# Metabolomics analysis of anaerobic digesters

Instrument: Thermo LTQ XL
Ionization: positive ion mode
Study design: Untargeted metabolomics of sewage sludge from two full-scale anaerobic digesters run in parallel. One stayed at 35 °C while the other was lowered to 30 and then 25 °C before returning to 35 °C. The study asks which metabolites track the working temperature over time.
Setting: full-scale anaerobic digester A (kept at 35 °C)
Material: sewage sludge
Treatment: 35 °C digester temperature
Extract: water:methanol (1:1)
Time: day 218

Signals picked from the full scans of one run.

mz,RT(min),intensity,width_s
753.435,7.49,3.7e4,26
118.086,7.49,1.9e4,4
286.106,7.49,1.5e4,21
419.276,7.49,1.3e4,25
124.086,7.49,1.2e4,13
247.209,7.50,2.1e4,9
358.367,7.50,1.0e4,33
165.109,7.52,6.0e4,5
192.141,7.52,1.8e4,16
289.096,7.53,1.5e4,13
105.042,7.53,1.1e4,63
328.320,7.53,9.0e3,31
378.321,7.53,8.9e3,38
60.044,7.55,4.2e5,12
79.989,7.55,4.0e5,19
287.116,7.55,8.3e4,13
155.154,7.56,2.4e4,25
696.437,7.56,1.5e4,11
262.201,7.56,1.4e4,22
325.072,7.56,1.3e4,20
95.060,7.58,9.3e3,18
343.295,7.58,7.6e3,12
114.091,7.59,2.2e4,52
380.253,7.59,1.1e4,7
382.028,7.59,8.9e3,30
274.237,7.61,1.1e4,12
146.980,7.61,1.1e4,33
164.116,7.61,9.1e3,7
114.091,7.62,1.7e4,8
438.378,7.62,1.1e4,8
246.206,7.64,1.4e5,39
161.107,7.64,3.1e4,8
122.096,7.64,1.0e4,12
526.430,7.64,8.1e3,11
144.080,7.65,1.8e4,7
83.060,7.65,1.4e4,13
318.181,7.65,1.0e4,22
389.712,7.67,1.0e4,12
286.118,7.68,2.1e4,19
370.178,7.68,1.4e4,11
590.424,7.68,8.2e3,5
204.141,7.68,8.1e3,4
199.180,7.70,8.7e3,18
104.992,7.71,1.6e4,16
96.921,7.71,1.4e4,31
225.134,7.71,8.5e3,17
435.250,7.73,1.2e4,17
192.141,7.74,3.9e4,13
117.113,7.74,2.5e4,6
379.248,7.74,2.4e4,6
384.358,7.74,1.3e4,7
288.117,7.74,1.2e4,23
740.463,7.74,1.0e4,9
164.049,7.74,9.1e3,77
197.164,7.74,8.9e3,12
111.066,7.74,7.9e3,7
118.086,7.76,5.5e4,14
164.106,7.76,3.9e4,3
111.091,7.76,8.5e3,13
344.254,7.77,3.1e4,17
60.044,7.80,4.2e5,14
192.141,7.80,2.2e4,4
151.096,7.80,7.7e3,17
194.117,7.80,7.6e3,19
79.989,7.82,4.1e5,10
160.107,7.83,1.3e4,13
330.336,7.83,1.1e4,51
207.158,7.83,9.2e3,35
356.352,7.83,7.9e3,20
146.099,7.85,7.7e3,10
60.044,7.86,4.0e5,11
268.102,7.86,1.2e4,8
95.060,7.86,9.6e3,14
590.425,7.86,8.8e3,10
398.002,7.86,8.8e3,23
164.106,7.88,4.6e4,9
268.096,7.88,2.0e4,14
286.108,7.88,1.3e4,24
201.026,7.88,9.3e3,10
325.072,7.89,9.1e3,10
112.895,7.91,2.1e4,18
411.726,7.91,1.6e4,14
158.996,7.91,1.2e4,23
295.165,7.92,1.7e4,9
146.093,7.92,1.4e4,15
199.180,7.92,1.0e4,45
391.284,7.92,7.9e3,29
180.138,7.94,1.3e5,6
401.261,7.94,2.9e4,14
232.190,7.95,9.5e3,44
79.989,7.97,4.4e5,14
96.921,7.97,1.3e4,6
181.141,7.97,1.1e4,12
165.107,7.97,1.0e4,42
178.122,7.98,1.9e4,13
411.321,8.00,1.1e4,29
300.289,8.00,8.5e3,14
60.057,8.00,7.5e3,9
245.186,8.03,2.9e5,15
263.142,8.03,2.7e4,20
423.275,8.03,2.5e4,16
109.076,8.03,2.3e4,19
464.333,8.03,1.1e4,14
267.134,8.03,9.6e3,19
453.342,8.06,1.4e5,11
472.315,8.06,7.8e4,11
138.091,8.06,2.3e4,11
483.311,8.06,2.1e4,10
475.324,8.06,1.6e4,14
107.055,8.06,9.8e3,17
121.064,8.06,8.8e3,8
60.044,8.07,3.7e5,8
286.106,8.07,1.8e4,39
288.117,8.07,1.3e4,4
81.044,8.07,1.1e4,33
459.350,8.07,9.1e3,29
87.091,8.07,8.4e3,20
423.776,8.09,1.5e4,12
433.739,8.09,1.4e4,10
95.060,8.09,1.2e4,11
500.379,8.09,1.0e4,16
97.076,8.09,8.2e3,50
202.180,8.10,3.5e4,18
309.181,8.10,1.0e4,7
111.091,8.10,9.6e3,23
268.098,8.12,1.6e4,7
79.989,8.13,3.9e5,6
146.092,8.13,9.2e3,10
166.115,8.13,8.3e3,16
81.987,8.15,2.1e4,15
445.789,8.15,1.6e4,10
455.752,8.15,1.6e4,22
253.085,8.15,1.6e4,17
177.102,8.15,9.7e3,4
164.079,8.15,9.1e3,27
100.112,8.15,8.9e3,23
88.075,8.16,7.0e4,32
316.223,8.18,1.9e4,12
114.091,8.18,1.7e4,7
60.044,8.21,3.4e5,6
330.238,8.21,1.4e4,13
237.123,8.21,1.4e4,20
249.126,8.21,7.8e3,9
445.287,8.22,2.6e4,14
165.109,8.24,1.3e5,53
178.125,8.24,1.7e4,23
346.233,8.24,1.5e4,23
409.259,8.24,1.3e4,28
467.299,8.24,1.2e4,9
398.002,8.24,9.2e3,11
82.970,8.24,9.0e3,42
104.106,8.24,8.0e3,54
107.055,8.24,8.0e3,23
104.992,8.25,1.5e4,29
146.093,8.25,1.1e4,8
200.139,8.27,1.5e4,34
326.066,8.27,1.2e4,15
64.015,8.28,2.7e5,7
164.106,8.28,4.5e4,9
358.368,8.28,9.3e3,9
287.116,8.30,8.4e4,43
166.113,8.30,1.1e4,34
60.057,8.30,9.7e3,17
441.737,8.30,8.1e3,15
104.992,8.33,1.4e4,23
263.178,8.33,1.0e4,5
458.296,8.33,9.1e3,15
95.060,8.33,8.4e3,29
165.116,8.33,7.8e3,7
231.170,8.34,2.1e5,15
74.096,8.34,9.0e4,63
117.113,8.34,4.4e4,17
477.766,8.34,1.4e4,7
167.110,8.34,8.6e3,7
81.987,8.36,2.0e4,10
268.097,8.36,1.9e4,5
114.091,8.36,1.6e4,32
288.117,8.36,1.1e4,10
328.321,8.36,8.4e3,23
293.127,8.36,7.7e3,13
467.300,8.37,2.1e4,14
370.998,8.37,2.0e4,25
325.072,8.39,1.8e4,8
431.272,8.39,1.2e4,18
69.044,8.39,8.1e3,11
60.044,8.40,3.6e5,13
64.015,8.40,3.1e5,5
335.038,8.40,8.3e3,33
176.139,8.42,6.5e4,39
350.068,8.42,5.7e4,31
489.815,8.42,1.5e4,12
478.266,8.42,1.5e4,8
499.778,8.42,1.4e4,13
80.993,8.42,9.7e3,15
267.171,8.42,9.2e3,12
355.024,8.42,9.2e3,26
232.173,8.43,1.9e4,13
146.099,8.43,1.0e4,25
364.091,8.43,9.6e3,15
73.076,8.43,7.9e3,14
590.425,8.45,9.9e3,21
64.015,8.46,2.7e5,4
489.313,8.46,2.0e4,16
164.102,8.46,1.7e4,10
164.116,8.46,1.5e4,14
685.486,8.46,1.5e4,8
164.171,8.46,9.9e3,31
107.055,8.46,8.8e3,17
463.749,8.46,8.5e3,21
453.285,8.48,1.1e4,26
192.141,8.49,4.1e4,40
109.076,8.49,1.3e4,16
60.044,8.51,3.0e5,9
105.042,8.51,7.8e3,14
155.087,8.52,1.9e4,17
254.157,8.52,8.4e3,16
511.326,8.54,1.9e4,17
521.791,8.54,1.2e4,11
411.321,8.54,1.1e4,14
333.042,8.55,9.9e4,32
74.096,8.55,6.2e4,4
314.280,8.55,9.7e3,5
64.015,8.57,2.8e5,6
153.090,8.57,6.7e4,26
302.207,8.58,3.2e4,11
205.097,8.58,2.3e4,14
146.094,8.58,1.0e4,7
83.060,8.58,9.6e3,50
336.191,8.58,7.9e3,17
81.987,8.60,2.3e4,17
288.117,8.60,1.0e4,23
391.284,8.60,8.2e3,29
453.787,8.60,8.0e3,17
229.154,8.60,7.9e3,7
96.921,8.63,1.3e4,6
73.076,8.63,8.2e3,23
475.299,8.64,1.1e4,15
543.804,8.66,1.4e4,15
143.048,8.66,1.1e4,27
378.321,8.66,7.6e3,22
140.001,8.67,1.8e5,36
235.074,8.67,4.2e4,56
286.106,8.67,1.7e4,27
286.120,8.67,1.6e4,14
146.093,8.67,1.3e4,28
130.097,8.67,1.0e4,12
107.055,8.67,9.3e3,6
64.015,8.69,2.9e5,7
166.086,8.69,1.8e5,14
316.223,8.69,2.4e4,13
332.218,8.69,2.0e4,15
104.992,8.69,1.9e4,21
325.072,8.69,1.6e4,29
555.352,8.69,1.4e4,13
503.376,8.69,8.7e3,7
117.113,8.70,1.3e5,13
74.096,8.70,8.9e4,15
533.340,8.70,1.4e4,15
223.107,8.70,8.6e3,9
81.044,8.70,7.6e3,17
497.311,8.72,1.4e4,8
499.373,8.72,1.3e4,27
114.091,8.72,1.3e4,28
96.921,8.72,1.3e4,9
489.315,8.72,7.5e3,6
243.287,8.73,9.2e3,36
519.323,8.73,8.5e3,7
120.080,8.73,8.1e3,10
199.180,8.75,1.0e4,11
60.044,8.76,3.3e5,5
117.113,8.78,1.3e5,6
165.109,8.78,6.4e4,14
318.202,8.79,2.0e4,13
499.383,8.79,1.3e4,5
60.044,8.81,3.3e5,7
217.154,8.81,5.0e4,11
126.021,8.81,3.7e4,20
98.975,8.81,1.2e4,36
59.053,8.81,9.8e3,32
229.154,8.84,1.0e4,13
345.213,8.84,8.5e3,7
60.055,8.85,3.1e4,6
288.116,8.85,1.1e4,4
104.992,8.87,2.7e4,13
507.328,8.87,1.4e4,14
254.157,8.87,1.1e4,13
565.817,8.87,1.1e4,11
207.159,8.87,9.6e3,39
187.036,8.87,8.5e3,11
164.106,8.88,2.9e4,4
81.987,8.88,2.5e4,17
153.032,8.88,1.6e4,23
326.066,8.88,1.4e4,23
373.244,8.88,1.3e4,11
359.229,8.88,7.7e3,21
64.015,8.90,3.7e5,18
132.101,8.90,2.9e5,3
286.120,8.90,1.7e4,24
266.156,8.90,1.6e4,12
587.831,8.90,1.2e4,15
79.990,8.90,9.4e3,11
378.321,8.90,8.4e3,10
577.867,8.90,8.3e3,12
120.966,8.91,5.7e4,30
391.284,8.93,9.7e3,22
181.028,8.94,2.0e5,63
309.098,8.94,8.1e3,23
701.494,8.96,7.8e3,8
86.096,8.97,4.4e4,7
155.154,8.97,8.5e3,4
165.109,8.99,6.4e4,8
286.107,8.99,2.4e4,13
141.005,8.99,9.9e3,20
237.123,8.99,9.7e3,11
382.028,8.99,9.0e3,6
253.118,8.99,8.2e3,10
178.125,9.00,1.8e4,14
577.365,9.00,9.9e3,9
310.092,9.00,7.6e3,4
64.015,9.02,4.0e5,5
60.044,9.02,3.2e5,9
114.091,9.02,1.3e4,8
139.050,9.03,9.6e3,14
455.347,9.05,1.8e4,40
105.042,9.05,1.8e4,10
288.191,9.05,1.2e4,7
129.102,9.05,8.9e3,31
96.921,9.06,1.4e4,31
233.149,9.08,7.6e4,13
165.109,9.08,5.4e4,5
112.896,9.08,2.2e4,28
146.093,9.08,8.7e3,6
123.091,9.09,3.8e5,4
98.918,9.09,8.0e3,21
302.207,9.11,2.4e4,24
162.148,9.11,1.1e4,11
98.975,9.11,1.1e4,20
286.100,9.12,1.1e4,5
140.001,9.14,2.3e5,24
165.109,9.14,5.6e4,5
86.096,9.14,3.5e4,16
621.392,9.14,9.6e3,8
406.202,9.14,9.0e3,5
60.044,9.15,3.3e5,4
286.124,9.15,1.9e4,5
567.328,9.15,1.7e4,14
398.002,9.15,9.0e3,39
631.857,9.15,8.9e3,10
200.019,9.15,8.5e3,5
247.166,9.15,8.3e3,5
158.986,9.15,8.0e3,18
196.952,9.17,9.9e4,22
60.044,9.18,3.2e5,5
81.044,9.18,8.6e3,16
112.895,9.20,2.3e4,27
279.158,9.20,1.9e4,7
146.094,9.20,1.1e4,5
304.186,9.20,8.3e3,12
479.276,9.21,2.6e4,37
60.057,9.21,1.8e4,7
59.073,9.21,1.2e4,61
643.407,9.21,8.9e3,6
136.940,9.23,2.2e5,18
165.109,9.23,5.9e4,5
268.096,9.23,3.0e4,4
59.047,9.23,1.2e4,63
346.162,9.23,1.0e4,11
275.110,9.23,1.0e4,10
237.978,9.23,1.0e4,13
133.105,9.23,9.0e3,7
163.968,9.23,7.5e3,6
203.139,9.24,8.0e4,10
158.012,9.24,3.4e4,51
200.027,9.24,1.4e4,14
198.950,9.24,1.0e4,32
164.107,9.26,2.5e4,9
286.107,9.26,2.4e4,18
338.967,9.26,1.2e4,63
139.990,9.26,8.0e3,8
170.146,9.26,7.7e3,13
98.975,9.27,1.1e4,13
359.228,9.27,1.0e4,7
86.096,9.29,2.5e4,11
335.110,9.29,1.3e4,14
96.921,9.32,1.8e4,8
179.035,9.32,1.3e4,23
406.202,9.32,1.0e4,21
114.091,9.32,1.0e4,14
165.109,9.33,6.0e4,4
348.053,9.33,1.7e4,36
455.347,9.33,1.6e4,27
104.106,9.33,1.2e4,9
480.280,9.33,7.6e3,31
269.099,9.33,7.5e3,8
278.955,9.35,3.1e4,51
391.284,9.35,1.2e4,22
60.349,9.35,1.0e4,64
114.893,9.35,7.8e3,21
306.263,9.36,1.1e4,7
182.081,9.38,4.1e4,13
